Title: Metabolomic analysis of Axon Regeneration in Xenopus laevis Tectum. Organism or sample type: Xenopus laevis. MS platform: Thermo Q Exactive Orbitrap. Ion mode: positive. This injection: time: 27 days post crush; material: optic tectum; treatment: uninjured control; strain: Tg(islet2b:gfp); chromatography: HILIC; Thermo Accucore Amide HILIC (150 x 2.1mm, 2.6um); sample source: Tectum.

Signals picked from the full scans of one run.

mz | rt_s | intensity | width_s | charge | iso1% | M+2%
69.045 | 185 | 8.7e5 | 4 | - | - | -
222.169 | 185 | 5.8e5 | 72 | - | - | -
138.066 | 186 | 1.6e6 | 64 | 1 | 8 | -
83.056 | 186 | 3.4e5 | 5 | - | - | -
233.174 | 186 | 2.2e5 | 91 | - | - | -
122.081 | 186 | 1.9e5 | 38 | - | - | -
229.235 | 186 | 1.8e5 | 18 | - | - | -
284.338 | 187 | 3.3e5 | 21 | - | - | -
131.162 | 187 | 2.0e5 | 26 | - | - | -
98.043 | 187 | 1.6e5 | 126 | - | - | -
79.029 | 188 | 2.0e5 | 102 | - | - | -
284.322 | 189 | 2.8e5 | 16 | - | - | -
259.281 | 189 | 1.7e5 | 41 | - | - | -
167.154 | 190 | 6.2e5 | 4 | - | - | -
101.116 | 191 | 3.6e5 | 18 | - | - | -
228.231 | 195 | 9.8e5 | 25 | - | - | -
360.236 | 195 | 3.8e5 | 25 | - | - | -
334.286 | 195 | 2.2e5 | 38 | - | - | -
182.190 | 196 | 6.7e5 | 37 | - | - | -
599.388 | 196 | 3.9e5 | 38 | - | - | -
369.382 | 196 | 3.3e5 | 30 | 1 | 26 | -
156.138 | 196 | 2.5e5 | 127 | - | - | -
834.597 | 196 | 1.4e5 | 14 | - | - | -
69.045 | 198 | 1.3e6 | 17 | - | - | -
271.273 | 198 | 1.2e6 | 30 | 1 | 21 | -
313.320 | 198 | 8.9e5 | 26 | 1 | 25 | -
91.113 | 198 | 8.8e5 | 26 | - | - | -
314.304 | 198 | 8.7e5 | 24 | - | - | -
230.247 | 198 | 4.6e5 | 25 | - | - | -
806.566 | 198 | 4.5e5 | 15 | - | - | -
136.050 | 199 | 4.6e5 | 128 | - | - | -
635.364 | 199 | 1.9e5 | 14 | - | - | -
299.304 | 200 | 1.1e6 | 26 | - | - | -
346.221 | 200 | 5.7e5 | 24 | 1 | 20 | -
758.566 | 200 | 3.5e5 | 13 | 1 | 47 | -
284.323 | 200 | 2.9e5 | 6 | - | - | -
782.567 | 200 | 2.4e5 | 15 | 1 | 57 | -
786.598 | 200 | 1.8e5 | 14 | 1 | 61 | -
212.200 | 200 | 1.5e5 | 15 | - | - | -
554.285 | 200 | 1.4e5 | 24 | - | - | -
83.056 | 201 | 3.4e5 | 12 | - | - | -
284.322 | 201 | 3.0e5 | 23 | - | - | -
508.301 | 201 | 2.3e5 | 14 | - | - | -
807.569 | 201 | 1.8e5 | 17 | - | - | -
67.030 | 201 | 1.5e5 | 121 | - | - | -
316.320 | 202 | 3.4e5 | 42 | - | - | -
83.053 | 202 | 2.2e5 | 4 | - | - | -
134.081 | 202 | 1.7e5 | 14 | - | - | -
83.069 | 202 | 1.4e5 | 10 | - | - | -
732.551 | 203 | 1.7e6 | 14 | 1 | 44 | -
139.122 | 203 | 1.0e6 | 54 | - | - | -
285.289 | 203 | 8.9e5 | 27 | 1 | 17 | -
746.603 | 203 | 5.9e5 | 17 | 1 | 47 | 14
146.117 | 203 | 4.9e5 | 16 | - | - | -
282.314 | 203 | 4.9e5 | 12 | - | - | -
79.990 | 203 | 4.5e5 | 4 | - | - | -
312.288 | 203 | 3.7e5 | 16 | - | - | -
296.293 | 203 | 2.7e5 | 4 | - | - | -
142.122 | 203 | 2.5e5 | 25 | - | - | -
184.169 | 203 | 2.4e5 | 32 | - | - | -
278.066 | 203 | 2.3e5 | 10 | 2 | 27 | -
244.226 | 203 | 2.2e5 | 20 | - | - | -
132.102 | 203 | 2.0e5 | 19 | - | - | -
285.327 | 203 | 1.9e5 | 16 | - | - | -
788.614 | 203 | 1.6e5 | 17 | 1 | 57 | -
186.185 | 203 | 1.5e5 | 15 | - | - | -
172.169 | 203 | 1.5e5 | 22 | - | - | -
102.128 | 205 | 7.4e5 | 16 | - | - | -
300.308 | 205 | 2.2e5 | 29 | - | - | -
734.568 | 206 | 7.1e5 | 21 | 1 | 44 | -
71.024 | 206 | 7.1e5 | 109 | - | - | -
133.076 | 206 | 5.8e5 | 36 | - | - | -
300.201 | 206 | 5.3e5 | 29 | - | - | -
378.196 | 206 | 4.7e5 | 16 | - | - | -
136.112 | 206 | 2.8e5 | 113 | - | - | -
460.267 | 206 | 2.7e5 | 5 | 1 | 29 | -
199.000 | 206 | 2.6e5 | 14 | - | - | -
708.509 | 206 | 2.0e5 | 5 | - | - | -
173.107 | 206 | 1.9e5 | 37 | - | - | -
143.081 | 206 | 1.9e5 | 19 | - | - | -
432.236 | 206 | 1.7e5 | 4 | - | - | -
315.307 | 206 | 1.6e5 | 25 | - | - | -
421.315 | 206 | 1.6e5 | 6 | - | - | -
83.056 | 210 | 2.7e5 | 6 | - | - | -
198.097 | 211 | 7.8e5 | 52 | - | - | -
84.058 | 211 | 7.3e5 | 10 | - | - | -
284.339 | 211 | 1.8e5 | 13 | - | - | -
95.024 | 214 | 6.5e5 | 121 | - | - | -
650.437 | 215 | 2.0e5 | 26 | - | - | -
69.045 | 216 | 7.6e5 | 13 | - | - | -
104.107 | 221 | 1.3e6 | 7 | 1 | 5 | -
86.097 | 221 | 1.1e6 | 7 | - | - | -
195.148 | 221 | 5.7e5 | 22 | - | - | -
216.195 | 221 | 4.3e5 | 29 | - | - | -
146.117 | 221 | 3.4e5 | 7 | - | - | -
101.107 | 221 | 3.0e5 | 46 | - | - | -
312.288 | 221 | 2.6e5 | 6 | - | - | -
273.166 | 221 | 2.6e5 | 31 | - | - | -
153.138 | 221 | 2.5e5 | 46 | - | - | -
526.291 | 221 | 2.3e5 | 23 | - | - | -
284.338 | 221 | 1.4e5 | 12 | - | - | -
144.138 | 222 | 3.5e5 | 30 | - | - | -
83.059 | 223 | 4.5e5 | 5 | - | - | -
131.118 | 224 | 1.8e5 | 29 | - | - | -
124.097 | 226 | 1.7e5 | 54 | - | - | -
69.045 | 229 | 7.1e5 | 9 | - | - | -
171.149 | 229 | 2.8e5 | 28 | - | - | -
84.081 | 229 | 2.2e5 | 129 | - | - | -
568.338 | 229 | 1.6e5 | 18 | 1 | 36 | -
101.116 | 230 | 1.7e6 | 30 | - | - | -
155.117 | 230 | 7.5e5 | 48 | - | - | -
114.128 | 230 | 5.3e5 | 44 | - | - | -
88.112 | 230 | 5.3e5 | 24 | - | - | -
522.353 | 230 | 5.2e5 | 19 | 1 | 28 | -
496.338 | 230 | 4.2e5 | 19 | - | - | -
127.123 | 230 | 3.7e5 | 51 | - | - | -
494.322 | 230 | 2.8e5 | 19 | 1 | 29 | -
124.112 | 230 | 2.7e5 | 49 | - | - | -
123.091 | 230 | 2.5e5 | 27 | - | - | -
210.159 | 230 | 2.1e5 | 26 | - | - | -
343.294 | 230 | 2.0e5 | 16 | - | - | -
157.133 | 230 | 1.5e5 | 20 | - | - | -
101.071 | 232 | 3.8e5 | 77 | - | - | -
96.056 | 232 | 3.4e5 | 128 | - | - | -
143.117 | 233 | 6.4e5 | 29 | - | - | -
148.096 | 233 | 2.4e5 | 72 | - | - | -
312.215 | 233 | 1.9e5 | 60 | - | - | -
196.144 | 233 | 1.9e5 | 30 | - | - | -
166.122 | 233 | 1.6e5 | 24 | - | - | -
278.231 | 233 | 1.4e5 | 42 | - | - | -
83.069 | 235 | 1.5e5 | 22 | - | - | -
167.154 | 236 | 2.6e5 | 4 | - | - | -
103.095 | 236 | 1.4e5 | 54 | - | - | -
97.076 | 237 | 1.6e6 | 31 | 1 | 6 | -
69.045 | 237 | 5.7e5 | 10 | - | - | -
80.050 | 237 | 2.4e5 | 109 | - | - | -
134.081 | 237 | 2.0e5 | 35 | - | - | -
159.157 | 240 | 5.1e5 | 20 | - | - | -
182.128 | 240 | 3.0e5 | 26 | - | - | -
99.092 | 240 | 2.1e5 | 34 | - | - | -
315.263 | 240 | 1.8e5 | 21 | - | - | -
345.310 | 240 | 1.5e5 | 9 | - | - | -
164.091 | 241 | 3.9e5 | 24 | - | - | -
159.112 | 241 | 1.5e5 | 62 | - | - | -
153.090 | 245 | 1.3e6 | 4 | - | - | -
134.081 | 246 | 2.4e5 | 6 | - | - | -
98.097 | 248 | 1.8e5 | 61 | - | - | -
84.058 | 249 | 6.3e5 | 6 | - | - | -
87.056 | 250 | 1.7e5 | 61 | - | - | -
115.086 | 250 | 1.5e5 | 44 | - | - | -
72.081 | 251 | 6.7e5 | 93 | - | - | -
337.145 | 252 | 1.5e6 | 12 | 1 | 23 | -
119.126 | 252 | 1.4e6 | 22 | 1 | 4 | -
296.209 | 252 | 7.6e5 | 10 | 1 | 18 | 31
141.102 | 252 | 4.7e5 | 24 | 1 | 8 | -
168.113 | 252 | 4.3e5 | 42 | 1 | 8 | -
135.114 | 252 | 3.9e5 | 14 | - | - | -
160.133 | 252 | 3.6e5 | 9 | - | - | -
172.169 | 252 | 2.5e5 | 9 | - | - | -
109.076 | 252 | 2.2e5 | 18 | - | - | -
140.118 | 252 | 2.2e5 | 12 | - | - | -
196.157 | 252 | 2.1e5 | 6 | - | - | -
170.128 | 252 | 1.9e5 | 20 | - | - | -
252.183 | 252 | 1.6e5 | 10 | - | - | -
127.086 | 252 | 1.5e5 | 66 | - | - | -
218.185 | 252 | 1.5e5 | 7 | - | - | -
158.117 | 252 | 1.4e5 | 28 | - | - | -
176.139 | 252 | 1.4e5 | 7 | - | - | -
97.076 | 253 | 1.5e6 | 10 | - | - | -
212.152 | 253 | 3.4e5 | 10 | - | - | -
130.122 | 253 | 1.8e5 | 29 | - | - | -
167.154 | 255 | 4.0e5 | 4 | - | - | -
134.081 | 255 | 2.1e5 | 10 | - | - | -
117.113 | 258 | 6.5e5 | 22 | 1 | 8 | -
138.066 | 260 | 1.6e6 | 43 | - | - | -
91.113 | 260 | 1.1e6 | 69 | - | - | -
222.169 | 260 | 6.9e5 | 61 | - | - | -
167.154 | 260 | 3.8e5 | 4 | - | - | -
83.069 | 260 | 1.8e5 | 5 | - | - | -
134.081 | 261 | 3.4e5 | 15 | - | - | -
100.087 | 265 | 1.1e6 | 29 | - | - | -
254.159 | 265 | 4.0e5 | 30 | 1 | 11 | -
278.066 | 265 | 3.8e5 | 9 | - | - | -
521.333 | 265 | 3.3e5 | 10 | - | - | -
122.096 | 266 | 3.4e5 | 124 | - | - | -
160.096 | 267 | 1.7e5 | 32 | - | - | -
211.136 | 268 | 1.4e6 | 22 | 1 | 4 | -
131.081 | 268 | 4.1e5 | 25 | - | - | -
83.056 | 268 | 2.5e5 | 6 | - | - | -
237.029 | 268 | 2.3e5 | 27 | - | - | -
441.330 | 268 | 1.5e5 | 18 | 1 | 33 | -
225.071 | 268 | 1.4e5 | 17 | - | - | -
499.372 | 268 | 1.4e5 | 16 | - | - | -
124.097 | 269 | 2.1e5 | 75 | - | - | -
129.102 | 270 | 9.4e5 | 60 | - | - | -
241.049 | 270 | 9.3e5 | 31 | - | - | -
196.003 | 270 | 7.2e5 | 34 | 1 | 8 | -
485.356 | 270 | 4.7e5 | 17 | - | - | -
181.028 | 270 | 3.9e5 | 30 | - | - | -
208.117 | 270 | 3.5e5 | 22 | - | - | -
222.054 | 270 | 3.1e5 | 28 | - | - | -
243.182 | 270 | 2.6e5 | 10 | 2 | 29 | -
206.102 | 270 | 2.5e5 | 27 | - | - | -
200.022 | 270 | 1.9e5 | 14 | - | - | -
169.133 | 270 | 1.5e5 | 36 | - | - | -
84.058 | 274 | 5.5e5 | 5 | - | - | -
168.126 | 274 | 4.5e5 | 16 | - | - | -
178.107 | 274 | 2.3e5 | 24 | - | - | -
89.079 | 274 | 1.8e5 | 30 | - | - | -
296.209 | 274 | 1.7e5 | 6 | - | - | -
101.071 | 277 | 3.6e5 | 31 | - | - | -
91.113 | 278 | 5.2e5 | 8 | - | - | -
134.081 | 279 | 3.0e5 | 22 | - | - | -
200.022 | 281 | 1.7e5 | 19 | - | - | -
116.107 | 284 | 4.5e5 | 73 | 1 | 10 | -
111.092 | 285 | 1.5e6 | 19 | - | - | -
134.117 | 285 | 8.8e5 | 15 | - | - | -
153.090 | 285 | 7.8e5 | 12 | - | - | -
90.092 | 285 | 7.3e5 | 44 | - | - | -
302.195 | 285 | 6.3e5 | 18 | 1 | 17 | -
85.076 | 285 | 3.8e5 | 16 | - | - | -
157.097 | 285 | 3.7e5 | 29 | - | - | -
69.045 | 285 | 3.5e5 | 21 | - | - | -
240.180 | 285 | 3.2e5 | 19 | 1 | 15 | -
196.144 | 285 | 3.0e5 | 24 | - | - | -
296.242 | 285 | 2.2e5 | 18 | 1 | 17 | -
120.102 | 285 | 1.5e5 | 20 | - | - | -
322.220 | 285 | 1.4e5 | 17 | - | - | -
273.166 | 292 | 3.8e5 | 14 | 1 | 16 | -
85.076 | 292 | 3.3e5 | 8 | - | - | -
196.205 | 292 | 2.8e5 | 15 | 1 | 15 | -
105.104 | 292 | 1.4e5 | 13 | - | - | -
79.990 | 293 | 8.7e5 | 13 | 1 | 3 | -
69.045 | 294 | 3.2e5 | 5 | - | - | -
130.097 | 294 | 2.3e5 | 16 | - | - | -
164.128 | 294 | 2.0e5 | 14 | - | - | -
84.058 | 296 | 4.9e5 | 4 | - | - | -
75.100 | 300 | 1.4e6 | 5 | - | - | -
105.110 | 300 | 1.3e6 | 4 | - | - | -
144.982 | 300 | 1.3e6 | 17 | 1 | 5 | 43
111.092 | 300 | 1.2e6 | 4 | 1 | 7 | -
137.118 | 300 | 8.7e5 | 5 | 1 | 7 | 7
134.117 | 300 | 8.2e5 | 4 | - | - | -
125.107 | 300 | 6.7e5 | 6 | - | - | -
301.284 | 300 | 6.4e5 | 5 | 1 | 20 | -
168.113 | 300 | 5.8e5 | 4 | 1 | 5 | -
153.090 | 300 | 5.5e5 | 4 | - | - | -
114.111 | 300 | 4.7e5 | 4 | - | - | -
329.315 | 300 | 4.7e5 | 4 | 1 | 21 | -
256.299 | 300 | 4.5e5 | 4 | - | - | -
196.144 | 300 | 4.4e5 | 5 | - | - | -
332.330 | 300 | 3.9e5 | 4 | 1 | 21 | -
304.299 | 300 | 3.8e5 | 6 | - | - | -
273.166 | 300 | 3.6e5 | 5 | - | - | -
84.058 | 300 | 3.6e5 | 4 | - | - | -
298.309 | 300 | 3.5e5 | 5 | 1 | 19 | -
196.205 | 300 | 3.1e5 | 5 | - | - | -
85.076 | 300 | 3.1e5 | 4 | - | - | -
217.104 | 300 | 3.1e5 | 5 | - | - | -
69.045 | 300 | 2.9e5 | 6 | - | - | -
164.128 | 300 | 2.8e5 | 5 | - | - | -
157.097 | 300 | 2.7e5 | 4 | - | - | -
258.169 | 300 | 2.5e5 | 4 | 1 | 16 | -
337.145 | 300 | 2.4e5 | 4 | - | - | -
318.291 | 300 | 2.3e5 | 6 | - | - | -
278.066 | 300 | 2.2e5 | 4 | 2 | 37 | -
296.242 | 300 | 2.0e5 | 5 | - | - | -
155.087 | 300 | 1.9e5 | 4 | - | - | -
182.128 | 300 | 1.9e5 | 6 | - | - | -
300.325 | 300 | 1.8e5 | 6 | - | - | -
144.101 | 300 | 1.8e5 | 5 | - | - | -
322.220 | 300 | 1.7e5 | 5 | - | - | -
169.133 | 300 | 1.6e5 | 4 | - | - | -
485.357 | 300 | 1.6e5 | 6 | - | - | -
203.995 | 300 | 1.4e5 | 4 | - | - | -
79.990 | 301 | 1.2e6 | 6 | - | - | -
179.148 | 301 | 9.8e5 | 5 | - | - | -
215.125 | 301 | 3.3e5 | 5 | - | - | -
97.040 | 306 | 9.3e5 | 7 | - | - | -
203.222 | 308 | 7.4e5 | 4 | - | - | -
88.076 | 308 | 7.2e5 | 5 | - | - | -
111.092 | 308 | 5.7e5 | 4 | - | - | -
97.076 | 308 | 5.0e5 | 4 | - | - | -
273.166 | 308 | 4.0e5 | 4 | - | - | -
256.299 | 308 | 2.7e5 | 4 | - | - | -
304.298 | 308 | 2.5e5 | 4 | - | - | -
298.309 | 308 | 2.4e5 | 4 | - | - | -
332.330 | 308 | 2.3e5 | 4 | - | - | -
69.045 | 308 | 2.1e5 | 3 | - | - | -
114.111 | 308 | 1.9e5 | 4 | - | - | -
85.076 | 308 | 1.7e5 | 5 | - | - | -
318.291 | 308 | 1.5e5 | 4 | - | - | -
100.087 | 308 | 1.4e5 | 4 | - | - | -
300.325 | 308 | 1.4e5 | 4 | - | - | -
123.079 | 314 | 1.6e6 | 14 | - | - | -
202.179 | 314 | 1.3e6 | 6 | 1 | 13 | -
323.224 | 314 | 1.1e6 | 5 | 1 | 10 | -
182.085 | 314 | 5.6e5 | 6 | - | - | -
111.092 | 314 | 5.3e5 | 6 | - | - | -
97.076 | 314 | 3.6e5 | 6 | - | - | -
125.107 | 314 | 3.3e5 | 6 | - | - | -
130.159 | 314 | 3.0e5 | 6 | - | - | -
121.974 | 314 | 2.8e5 | 6 | - | - | -
114.128 | 314 | 2.5e5 | 6 | - | - | -
301.284 | 314 | 2.5e5 | 6 | - | - | -
134.117 | 314 | 2.4e5 | 5 | - | - | -
240.180 | 314 | 1.9e5 | 6 | 1 | 13 | -
278.066 | 314 | 1.9e5 | 6 | 2 | 28 | -
329.315 | 314 | 1.8e5 | 6 | 1 | 20 | -
166.107 | 315 | 9.4e5 | 6 | 1 | 7 | 22
203.222 | 315 | 8.2e5 | 5 | 1 | 12 | -
79.990 | 315 | 7.5e5 | 5 | 1 | 2 | 9
273.166 | 315 | 5.9e5 | 5 | 1 | 11 | -
215.125 | 315 | 5.9e5 | 6 | - | - | -
90.977 | 315 | 4.9e5 | 5 | - | - | -
217.104 | 315 | 4.8e5 | 5 | 1 | 9 | -
87.092 | 315 | 3.5e5 | 4 | - | - | -
196.144 | 315 | 3.4e5 | 6 | 1 | 14 | -
179.148 | 315 | 3.3e5 | 4 | - | - | -
255.156 | 315 | 2.9e5 | 5 | - | - | -
256.299 | 315 | 2.7e5 | 6 | 1 | 17 | -
304.299 | 315 | 2.4e5 | 6 | 1 | 27 | -
298.309 | 315 | 2.3e5 | 5 | - | - | -
182.190 | 315 | 2.3e5 | 6 | - | - | -
114.111 | 315 | 2.2e5 | 6 | - | - | -
164.128 | 315 | 2.1e5 | 6 | - | - | -
332.330 | 315 | 2.0e5 | 6 | 1 | 20 | -
196.205 | 315 | 2.0e5 | 5 | - | - | -
173.078 | 315 | 1.8e5 | 5 | - | - | -
223.112 | 315 | 1.6e5 | 4 | - | - | -
129.102 | 315 | 1.5e5 | 6 | - | - | -
141.102 | 315 | 1.5e5 | 6 | - | - | -
158.964 | 316 | 4.3e5 | 6 | - | - | -
172.979 | 316 | 3.1e5 | 6 | - | - | -
104.992 | 317 | 2.1e5 | 6 | - | - | -
81.045 | 321 | 1.9e6 | 3 | 1 | 5 | -
210.133 | 321 | 1.8e6 | 3 | 1 | 7 | -
203.223 | 321 | 1.8e6 | 3 | 1 | 9 | -
106.086 | 321 | 1.8e6 | 3 | 1 | 3 | -
75.100 | 321 | 1.7e6 | 3 | 1 | 1 | -
202.180 | 321 | 1.4e6 | 3 | 1 | 10 | -
273.166 | 321 | 1.4e6 | 3 | 1 | 12 | -
144.982 | 321 | 1.3e6 | 3 | 1 | 5 | 40
217.104 | 321 | 1.2e6 | 3 | 1 | 9 | -
111.092 | 321 | 1.1e6 | 3 | 1 | 5 | -
240.966 | 321 | 8.6e5 | 4 | 1 | 4 | -
88.076 | 321 | 8.4e5 | 3 | - | - | -
255.156 | 321 | 7.4e5 | 3 | 1 | 13 | -
97.076 | 321 | 7.4e5 | 3 | - | - | -
323.224 | 321 | 7.3e5 | 3 | 1 | 7 | -
182.085 | 321 | 6.8e5 | 3 | - | - | -
215.125 | 321 | 6.7e5 | 3 | 1 | 11 | -
97.040 | 321 | 6.2e5 | 3 | - | - | -
256.299 | 321 | 5.8e5 | 4 | 1 | 16 | -
304.299 | 321 | 4.9e5 | 4 | 1 | 19 | -
125.107 | 321 | 4.9e5 | 3 | - | - | -
298.310 | 321 | 4.8e5 | 4 | 1 | 16 | -
196.144 | 321 | 4.8e5 | 3 | 1 | 11 | -
102.055 | 321 | 4.7e5 | 3 | - | - | -
102.092 | 321 | 4.6e5 | 4 | - | - | -
90.092 | 321 | 4.5e5 | 3 | - | - | -
130.159 | 321 | 4.3e5 | 3 | - | - | -
332.330 | 321 | 4.1e5 | 4 | 1 | 21 | -
313.198 | 321 | 4.1e5 | 3 | 1 | 15 | -
196.206 | 321 | 4.1e5 | 3 | 1 | 14 | -
308.954 | 321 | 3.9e5 | 4 | 1 | 5 | -
80.948 | 321 | 3.8e5 | 3 | - | - | -
158.154 | 321 | 3.7e5 | 3 | 1 | 11 | -
294.938 | 321 | 3.6e5 | 4 | - | - | -
114.128 | 321 | 3.5e5 | 3 | 1 | 7 | -
79.990 | 321 | 3.4e5 | 6 | - | - | -
216.922 | 321 | 3.2e5 | 4 | - | - | -
164.128 | 321 | 3.1e5 | 3 | - | - | -
182.190 | 321 | 3.1e5 | 3 | 1 | 15 | -
301.284 | 321 | 2.9e5 | 3 | 1 | 18 | -
278.066 | 321 | 2.8e5 | 4 | 2 | 37 | -
85.076 | 321 | 2.7e5 | 3 | - | - | -
122.081 | 321 | 2.7e5 | 3 | - | - | -
121.974 | 321 | 2.7e5 | 4 | - | - | -
318.291 | 321 | 2.6e5 | 3 | 1 | 19 | 34
261.130 | 321 | 2.6e5 | 4 | - | - | -
300.325 | 321 | 2.5e5 | 4 | - | - | -
91.114 | 321 | 2.3e5 | 3 | - | - | -
376.941 | 321 | 2.2e5 | 4 | 1 | 9 | -
141.102 | 321 | 2.2e5 | 3 | - | - | -
157.097 | 321 | 2.1e5 | 4 | - | - | -
329.315 | 321 | 2.1e5 | 3 | - | - | -
134.117 | 321 | 2.1e5 | 3 | - | - | -
69.045 | 321 | 2.1e5 | 3 | - | - | -
88.112 | 321 | 2.1e5 | 3 | - | - | -
137.118 | 321 | 2.0e5 | 3 | - | - | -
173.078 | 321 | 2.0e5 | 3 | - | - | -
279.092 | 321 | 1.8e5 | 3 | 1 | 20 | -
130.097 | 321 | 1.8e5 | 5 | - | - | -
212.149 | 321 | 1.8e5 | 4 | - | - | -
144.102 | 321 | 1.6e5 | 3 | - | - | -
116.107 | 321 | 1.6e5 | 3 | - | - | -
192.122 | 321 | 1.5e5 | 5 | - | - | -
126.128 | 321 | 1.5e5 | 3 | - | - | -
322.969 | 321 | 1.5e5 | 4 | - | - | -
